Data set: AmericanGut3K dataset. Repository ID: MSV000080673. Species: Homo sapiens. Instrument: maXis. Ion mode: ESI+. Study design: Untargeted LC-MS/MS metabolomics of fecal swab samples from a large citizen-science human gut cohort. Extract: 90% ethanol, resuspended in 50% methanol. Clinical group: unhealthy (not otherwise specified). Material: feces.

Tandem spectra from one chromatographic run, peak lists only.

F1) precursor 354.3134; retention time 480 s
ProductMz;Relative intensity
77.0052;53
90.0564;55
95.0149;94
107.0508;71
117.0706;56
123.1184;49
129.0413;52
129.0714;47
131.0875;169
148.0867;52
151.1562;67
181.1193;96
235.8748;49
253.2962;50
295.2885;105
313.2931;171
314.2905;89
331.3007;1000
332.3063;321
333.3141;56
349.3026;66
354.3178;519

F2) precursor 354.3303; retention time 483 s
ProductMz;Relative intensity
77.0063;53
91.0465;67
93.0368;49
95.0156;54
97.0417;48
113.0214;44
119.0892;46
125.1358;49
129.0709;51
145.1032;51
147.0892;126
149.0983;46
183.1563;51
196.2097;48
247.1668;44
259.2223;46
307.2021;62
311.2640;59
313.2913;264
314.2953;133
331.3037;1000
332.3076;123

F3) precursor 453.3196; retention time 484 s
ProductMz;Relative intensity
83.0885;102
99.1125;55
116.9955;86
119.0003;97
143.0099;69
162.0368;75
175.1221;69
178.1135;83
225.0489;99
255.2603;97
289.1090;88
309.0986;47
311.2910;66
313.0457;61
315.1682;47
333.7984;55
335.2971;44
433.3548;119
451.7943;52
453.3221;1000

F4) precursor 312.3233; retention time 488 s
ProductMz;Relative intensity
75.0276;21
85.0978;22
88.0749;37
95.0819;19
108.0029;27
111.0753;24
122.1052;24
162.1849;24
237.1097;22
240.2661;17
265.2068;18
267.1758;25
270.2758;20
310.1406;35
310.3148;21
312.3244;1000

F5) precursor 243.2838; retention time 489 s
ProductMz;Relative intensity
85.1006;679
86.1037;94
197.8822;125
243.2859;1000

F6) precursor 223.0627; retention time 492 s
ProductMz;Relative intensity
115.0002;232
137.9646;323
151.0193;313
155.9750;333
163.1478;252
175.9731;283
177.9573;495
182.9572;242
191.0009;172
200.9725;283
207.0355;1000
209.0086;414
210.0131;455
223.0630;485

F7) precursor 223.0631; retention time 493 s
ProductMz;Relative intensity
93.0685;151
135.0415;212
137.9672;439
155.9710;159
178.1203;242
198.9930;220
200.9726;795
207.0359;159
209.0108;129
223.0593;1000

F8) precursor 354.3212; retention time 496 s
ProductMz;Relative intensity
75.0252;93
77.0041;352
79.0245;67
84.0846;74
87.0261;79
101.0418;121
110.0798;76
113.1338;79
117.0725;81
127.1517;57
131.0882;74
149.1336;169
187.1084;64
210.1502;90
247.2093;162
310.3472;69
313.2932;200
331.2995;1000
332.3063;124
337.2038;55
349.3172;195
354.3188;398

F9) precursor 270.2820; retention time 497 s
ProductMz;Relative intensity
84.0805;569
85.0993;448
88.0737;465
223.2329;414
224.2382;310
252.2725;1000

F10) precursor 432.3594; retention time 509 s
ProductMz;Relative intensity
80.9765;55
85.1005;54
98.9821;1000
109.0991;270
110.1023;52
127.1108;69
162.1044;49
179.0028;60
179.9878;66
189.0884;46
190.1662;49
195.9954;54
197.0098;76
198.9888;47
203.1015;50
210.9937;57
267.1682;120
352.1919;50
394.3688;87
397.7831;49
430.2920;52
430.3855;60

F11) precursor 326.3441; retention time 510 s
ProductMz;Relative intensity
93.0720;50
103.0741;73
109.0453;39
109.0989;70
147.0559;59
187.1021;57
274.0781;75
282.3195;63
283.0218;63
283.1440;45
284.2952;465
285.2943;120
307.0474;36
326.3407;1000

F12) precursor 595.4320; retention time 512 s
ProductMz;Relative intensity
117.0917;121
122.1013;83
143.1110;83
166.1335;94
175.1356;136
233.1712;121
279.2280;127
309.3209;140
310.3098;1000
311.2773;88
311.3126;531
327.3390;377
328.3410;79
329.3402;129
429.3867;86
559.4796;154
577.4753;149
578.8417;92
579.4905;140
580.4926;132
593.4722;103
593.5964;504

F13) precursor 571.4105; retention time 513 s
ProductMz;Relative intensity
81.0288;157
115.1103;138
116.0790;79
117.0882;221
119.0866;96
137.1040;76
173.1498;247
175.1328;186
183.1343;96
185.1308;225
202.1388;83
214.1524;319
282.2870;76
461.3616;135
490.0073;96
555.4376;114
557.4641;114
568.5576;140
569.3482;81
569.4045;1000
569.5688;116
571.4061;262

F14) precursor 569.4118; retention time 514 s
ProductMz;Relative intensity
87.0419;141
115.1111;212
117.0891;261
135.0786;60
173.1501;268
175.1346;74
231.1929;89
238.1023;60
243.1617;58
272.1925;125
275.1068;62
275.2505;65
282.2776;62
283.2710;112
284.2607;80
285.0885;65
369.2575;60
422.4027;85
450.3861;85
473.1427;62
566.5760;85
569.4044;1000

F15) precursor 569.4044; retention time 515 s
ProductMz;Relative intensity
81.0300;326
87.0417;143
99.0381;63
101.0718;68
115.1118;236
117.0863;112
173.1521;272
175.1329;131
185.1347;63
186.1211;66
204.1479;58
233.1757;127
255.1646;59
284.2601;72
310.3097;105
311.2020;61
330.2349;108
369.2787;66
566.4066;113
566.5770;208
567.4056;65
569.4061;1000

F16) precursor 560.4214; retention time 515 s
ProductMz;Relative intensity
80.0534;105
87.0415;240
95.0488;122
115.0747;149
115.1103;422
117.0898;500
130.0835;118
131.1002;135
137.1089;108
147.1196;125
173.1541;253
175.1315;716
177.1203;132
203.1578;108
233.1772;213
292.2086;105
311.2899;186
341.2539;145
401.3412;112
557.4368;1000
558.3905;122
558.4423;378

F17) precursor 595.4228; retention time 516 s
ProductMz;Relative intensity
87.0405;72
99.1189;43
117.0887;50
133.1016;41
155.0652;41
177.1638;46
186.1240;45
195.1499;105
248.1839;60
263.1134;42
266.2605;41
309.3323;107
310.3096;1000
311.3119;191
312.2988;81
312.3271;43
327.3363;206
477.3899;43
560.4614;73
579.4833;52
593.5973;262
595.4205;67

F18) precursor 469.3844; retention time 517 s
ProductMz;Relative intensity
129.0692;83
150.0577;92
161.0767;92
287.1487;76
299.2330;111
400.3817;73
402.8719;70
421.3471;105
423.0561;67
429.3089;80
452.3993;64
465.7744;64
466.2937;73
466.4519;83
466.4971;312
466.5367;328
467.3391;73
467.4263;57
467.4857;204
467.5406;271
469.3848;1000

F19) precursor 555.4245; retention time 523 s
ProductMz;Relative intensity
117.0651;38
119.0838;55
167.1792;37
184.1067;56
213.1338;41
233.1769;53
238.1845;37
268.3080;44
283.2191;43
289.0355;49
354.8931;55
384.7583;41
403.2635;41
413.2862;35
422.3135;44
437.4327;37
509.1270;40
550.2478;50
552.5186;61
553.3345;41
553.8307;73
555.4268;1000

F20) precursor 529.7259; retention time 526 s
ProductMz;Relative intensity
99.0830;104
101.0924;94
117.0892;1000
146.1147;205
157.1213;94
173.1151;121
175.1315;866
190.9003;104
198.9036;98
203.1313;121
203.1778;107
204.1570;94
206.1380;114
233.1729;287
251.0513;137
259.2317;91
312.3013;91
339.3278;277
367.2729;140
406.3828;91
407.3395;91
526.8582;114

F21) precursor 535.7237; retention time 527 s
ProductMz;Relative intensity
81.0305;279
108.0855;120
113.1308;104
117.0879;412
175.1295;295
184.1358;120
185.2005;114
186.1142;107
234.1862;101
244.1627;312
270.3045;97
281.2972;244
282.2800;1000
283.2790;266
307.2433;91
339.3279;205
340.3242;130
345.3083;94
355.0226;97
355.0863;110
371.0929;143
418.2791;91

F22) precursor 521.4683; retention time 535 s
ProductMz;Relative intensity
85.0988;73
87.0415;92
89.0562;65
100.1096;1000
101.0617;123
101.1171;73
111.1143;89
116.9936;89
133.0832;55
170.1970;65
190.8983;63
239.1352;81
281.0595;105
300.0526;84
345.3640;89
351.2687;63
384.1761;68
389.3535;79
403.2839;65
421.2288;68
423.2299;58
521.4683;262

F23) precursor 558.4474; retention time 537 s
ProductMz;Relative intensity
115.0778;254
115.1104;165
117.0888;559
124.0847;1000
139.1085;144
157.1171;229
175.1308;318
176.1347;199
185.1172;161
186.0955;339
186.1216;309
206.1361;136
215.1451;178
244.1639;157
262.8315;191
262.9612;199
291.2090;161
313.1967;203
313.2697;229
487.6636;216
555.4088;191
558.4469;148

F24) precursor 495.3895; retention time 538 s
ProductMz;Relative intensity
87.0457;89
89.0580;53
98.9838;1000
99.0757;49
116.9958;59
165.1602;33
267.1734;201
279.0364;34
280.2657;33
326.2942;43
429.1418;34
435.3192;31
435.3602;212
436.3687;155
451.0802;33
458.3462;35
475.4125;41
475.4866;43
479.3538;38
493.0509;31
493.2021;38

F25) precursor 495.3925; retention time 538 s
ProductMz;Relative intensity
98.9831;1000
137.1371;32
209.1357;31
253.0416;49
267.1703;83
268.1860;36
435.3616;138
457.3397;128

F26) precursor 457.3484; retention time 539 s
ProductMz;Relative intensity
121.0192;71
165.0872;52
172.1395;38
176.0686;38
181.0887;52
188.0438;89
190.8930;38
348.2739;50
387.2075;38
411.9344;36
416.3142;42
455.2633;42
455.3160;34
455.3413;40
457.3418;1000

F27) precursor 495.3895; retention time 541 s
ProductMz;Relative intensity
98.9825;1000
267.1729;203
268.1802;35
435.3538;166
457.3391;112
493.2172;52

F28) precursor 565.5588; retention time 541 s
ProductMz;Relative intensity
116.0781;119
117.0897;321
157.1023;106
204.1577;159
215.1262;116
242.9085;106
244.1670;189
267.1844;156
281.2973;215
282.2783;781
283.2747;156
299.3072;122
300.3017;122
310.3074;1000
311.3102;318
327.3403;205
375.3568;113
377.2310;109
505.3356;132
563.3788;238
563.5356;116
565.5638;871

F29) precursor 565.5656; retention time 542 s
ProductMz;Relative intensity
85.0980;111
101.0978;105
108.0886;100
111.1188;137
117.0905;393
157.1207;199
175.1352;111
204.1564;125
250.2749;97
281.2938;299
282.2820;1000
283.2779;202
299.3047;105
309.3320;205
310.3118;957
311.2922;154
311.3199;128
327.3293;197
390.2702;100
563.1989;97
563.3837;97
565.5724;840

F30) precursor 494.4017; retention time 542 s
ProductMz;Relative intensity
98.9834;1000
99.0847;50
116.9923;32
117.0513;36
132.1013;35
141.0131;41
153.0024;42
177.1181;53
267.1705;193
305.0340;38
325.1069;50
435.1880;32
435.3565;82
436.3111;36
436.3477;74
453.3320;42
477.5025;35
491.3048;33
491.3947;33
492.4138;39
492.4489;61
492.5434;32

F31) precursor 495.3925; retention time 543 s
ProductMz;Relative intensity
98.9835;1000
116.9930;44
267.1716;168
268.1721;30
304.8138;30
435.3590;269
436.3625;36
457.3506;50
493.2192;49
493.5116;54

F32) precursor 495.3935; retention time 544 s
ProductMz;Relative intensity
85.0991;50
87.0414;53
89.0618;33
98.9834;1000
107.0848;50
116.9949;153
133.0842;37
161.1313;40
267.1720;228
268.1734;42
313.1228;58
326.1064;35
338.2820;45
385.8050;37
421.2362;42
421.8376;32
435.3576;196
436.3681;103
457.3418;120
471.2124;32
493.2267;47
493.3037;57

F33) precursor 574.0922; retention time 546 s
ProductMz;Relative intensity
84.0467;130
116.0834;117
117.0893;1000
124.0064;103
159.1316;87
175.1322;197
186.1252;390
233.1750;233
244.1690;133
254.9972;93
270.7236;187
273.1432;110
273.1942;147
312.3217;90
347.1510;113
371.2468;113
380.2914;93
389.2490;120
440.3494;117
557.4608;110
571.0488;107
572.0298;197

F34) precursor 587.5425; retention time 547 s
ProductMz;Relative intensity
81.0300;167
86.9328;116
87.0451;209
93.0720;121
117.0899;133
137.1030;99
139.0713;79
163.1493;96
190.8971;85
318.2355;172
330.9402;90
352.2483;127
391.3481;104
410.2826;93
419.2353;90
520.5430;93
558.0204;201
581.4225;93
584.4053;82
585.4354;88
585.8640;85
587.5484;1000

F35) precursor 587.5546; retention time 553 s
ProductMz;Relative intensity
108.0823;36
160.1111;29
175.1320;75
228.9085;27
233.1700;94
283.2612;35
289.1901;25
290.9306;36
350.9702;28
352.2574;55
373.9614;25
393.9665;38
407.3040;40
477.4704;29
531.2455;26
558.0177;122
559.0221;39
570.0674;28
583.0688;36
585.5437;33
586.0441;152
587.5513;1000

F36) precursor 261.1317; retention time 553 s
ProductMz;Relative intensity
188.1003;102
204.1213;70
216.1061;51
242.2402;111
261.1327;1000

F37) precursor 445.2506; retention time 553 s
ProductMz;Relative intensity
98.9784;339
151.1502;254
203.1231;212
223.0665;178
250.9673;280
283.0197;170
303.3031;212
323.2593;170
325.9915;178
341.1888;585
353.2794;144
399.2426;492
421.3503;186
429.0999;254
429.3786;212
431.0691;178
441.1849;144
443.2943;644
443.3317;1000

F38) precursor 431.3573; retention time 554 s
ProductMz;Relative intensity
98.9830;1000
116.9918;46
151.0765;44
165.0891;36
167.0720;65
189.1010;32
267.1719;48
413.3344;38
429.2852;126

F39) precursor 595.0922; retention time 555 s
ProductMz;Relative intensity
81.0325;151
117.0907;398
118.0965;87
133.0890;93
146.1125;105
196.1366;96
214.1332;140
226.9572;108
233.1752;224
258.1989;140
261.1617;102
272.1812;84
309.3220;177
310.3114;1000
311.3135;110
327.3415;212
329.2638;90
429.2706;93
505.3226;108
592.3938;137
592.4148;142
592.5839;102

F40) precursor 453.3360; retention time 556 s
ProductMz;Relative intensity
85.1033;50
98.9872;57
99.0814;47
187.0363;550
194.1680;43
211.0287;32
229.0823;33
267.1710;28
289.1394;28
367.4216;37
434.0876;47
437.3601;30
451.2127;38
451.3867;60
453.3313;1000

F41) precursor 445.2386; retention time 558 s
ProductMz;Relative intensity
149.0201;77
149.0377;72
165.0668;64
189.0944;62
226.0474;64
226.1732;62
247.2065;42
247.8020;101
289.2514;84
307.3006;57
314.1609;57
325.1922;59
342.1884;44
359.9914;49
399.2374;190
427.3600;54
428.3654;81
441.8731;62
443.2808;128
443.3330;615
445.2403;1000

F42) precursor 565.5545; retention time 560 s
ProductMz;Relative intensity
281.2947;143
282.2787;982
283.2817;194
299.3052;214
309.3260;123
310.3101;1000
311.3129;220
327.3355;215
328.3427;47

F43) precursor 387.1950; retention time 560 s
ProductMz;Relative intensity
83.0841;66
95.0832;76
101.0565;50
201.1572;60
207.0309;69
223.0544;48
225.0414;62
283.2604;46
304.2993;53
326.0469;39
339.3470;183
340.3537;108
341.1924;62
371.2352;64
385.2569;313
387.1974;1000

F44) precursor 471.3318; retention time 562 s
ProductMz;Relative intensity
91.0654;66
109.0971;73
170.9943;45
185.9746;55
190.8774;68
204.0719;73
205.2548;55
213.1594;42
250.1414;87
284.7687;68
337.1458;81
341.2739;52
345.1093;94
405.2830;42
433.4250;84
457.2214;63
468.2657;50
469.2254;92
469.3086;89
469.3705;55
471.3279;1000

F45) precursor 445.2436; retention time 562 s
ProductMz;Relative intensity
98.9844;171
123.1168;186
151.1419;214
205.0853;121
239.1489;178
299.1502;143
327.2511;121
344.9256;300
353.2342;229
385.3479;221
427.3042;150
430.0909;164
442.1504;143
443.2365;229
443.2704;164
443.3276;1000

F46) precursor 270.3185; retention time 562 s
ProductMz;Relative intensity
93.0683;68
98.0256;65
224.0454;54
227.2576;76
251.1901;54
252.1816;120
268.1884;49
270.3167;1000

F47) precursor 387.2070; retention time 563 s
ProductMz;Relative intensity
162.9883;210
177.1134;303
205.1893;143
217.1962;151
283.1538;160
285.0069;143
329.2603;185
339.2934;303
341.1930;286
342.1874;387
343.1928;176
346.1642;202
371.2172;151
383.0190;151
385.1839;277
385.2554;1000
385.3232;286
385.3592;336

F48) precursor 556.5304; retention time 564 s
ProductMz;Relative intensity
87.0456;198
124.0848;1000
134.8629;122
223.0683;139
227.0418;151
264.1833;130
265.2434;122
268.2643;160
270.2815;181
281.0378;126
290.3617;122
419.2428;126
473.3755;126
500.2591;122
521.5207;219
538.5190;487
539.5185;147
540.5300;151
553.3413;147
554.3427;198
554.4302;315
556.5361;912

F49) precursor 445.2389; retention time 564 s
ProductMz;Relative intensity
140.0404;42
149.0579;31
162.0461;35
181.0492;35
197.1243;40
203.1749;30
217.1906;59
227.0466;64
230.0182;35
233.1762;57
273.2005;49
299.1704;30
342.1910;31
354.2776;43
361.0334;33
399.2373;71
406.9831;38
420.9681;35
440.6683;36
442.4246;40
443.3362;444
445.2421;1000

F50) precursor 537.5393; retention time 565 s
ProductMz;Relative intensity
87.0465;130
97.0635;86
111.0442;86
175.1285;89
183.1689;83
189.1469;89
200.0795;80
214.1674;83
280.3166;108
281.2921;230
282.2290;102
282.2789;1000
283.2799;144
298.2785;80
299.3029;152
302.2841;94
311.3111;141
355.0664;86
439.2651;100
475.2686;86
521.4194;86
537.5356;665

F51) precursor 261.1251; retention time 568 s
ProductMz;Relative intensity
197.1381;884
209.8372;1000
214.8765;769

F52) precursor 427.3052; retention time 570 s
ProductMz;Relative intensity
109.0237;85
115.0756;82
121.1036;121
123.1119;100
136.1212;109
137.0531;88
158.0259;63
164.0822;139
167.0681;69
170.0838;54
177.0926;103
201.1271;57
233.1541;66
290.2151;63
354.2908;63
354.3359;57
385.3533;100
398.0536;73
400.6581;85
413.2390;66
424.4880;127
427.3062;1000

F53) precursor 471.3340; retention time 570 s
ProductMz;Relative intensity
109.0944;782
154.0836;696
185.1537;565
204.1584;826
212.1151;370
214.2490;674
224.1804;1000
260.9497;478
283.1685;457
323.1841;631
348.2221;348
468.3227;391

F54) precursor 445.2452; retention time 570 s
ProductMz;Relative intensity
89.0579;80
149.0202;74
177.1645;77
185.0552;97
249.1796;71
268.0936;62
274.9370;47
341.1933;71
344.1854;74
359.2227;71
387.3479;80
399.2283;165
400.2262;53
443.3359;475
445.2388;1000

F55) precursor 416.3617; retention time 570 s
ProductMz;Relative intensity
119.0816;173
122.0696;69
123.1135;66
135.0784;60
149.0959;69
150.0649;223
151.0740;521
152.0823;62
153.0782;56
163.0714;71
175.1159;83
177.0880;129
202.1354;51
217.1613;51
219.1385;60
237.2230;51
250.0750;56
356.2132;56
369.2289;69
376.9805;77
414.3856;56
416.3648;1000

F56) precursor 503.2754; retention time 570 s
ProductMz;Relative intensity
97.0618;60
97.0974;52
98.9862;37
134.0974;66
357.1743;35
399.2423;72
408.4191;35
440.3479;49
444.8149;58
457.2795;128
458.2494;58
458.2821;49
459.2998;52
501.3400;146
501.4590;70
501.5279;41
503.2808;1000

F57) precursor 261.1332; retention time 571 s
ProductMz;Relative intensity
164.0276;73
193.0648;64
231.0262;81
245.1340;39
261.1321;1000

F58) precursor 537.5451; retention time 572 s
ProductMz;Relative intensity
87.0465;110
117.0901;88
189.0852;73
198.9050;76
203.1311;93
245.2280;71
253.2652;79
256.2607;85
269.0727;76
270.9653;71
281.2975;229
282.2774;1000
299.3098;249
310.3081;113
356.0786;167
421.2316;88
464.3727;76
474.7112;93
520.4193;82
534.5710;79
535.4248;161
537.5376;525

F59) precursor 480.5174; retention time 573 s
ProductMz;Relative intensity
87.0445;69
98.9842;265
99.9881;49
124.9351;43
131.0106;49
151.1402;61
159.0787;41
203.1361;53
229.2329;46
263.0702;43
402.2484;63
422.2608;31
435.3941;35
478.4129;61
478.4999;35
480.5143;1000

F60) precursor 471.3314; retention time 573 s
ProductMz;Relative intensity
98.9809;60
161.1324;45
175.1361;111
257.1380;60
347.2256;51
413.0577;53
468.2819;96
469.3154;118
469.4347;53
471.3328;1000

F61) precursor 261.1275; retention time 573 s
ProductMz;Relative intensity
220.1714;54
261.1297;1000

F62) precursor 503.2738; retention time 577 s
ProductMz;Relative intensity
84.0792;88
98.9803;78
127.0370;75
147.1133;78
154.1357;84
201.1635;103
263.2027;91
333.3206;84
443.3480;116
457.2610;62
458.3350;53
459.2792;59
463.3616;97
475.4068;78
485.3353;53
500.3574;72
501.3377;384
501.3823;216
503.2805;1000

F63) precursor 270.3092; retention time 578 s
ProductMz;Relative intensity
85.1009;1000
161.1369;794
210.1972;677
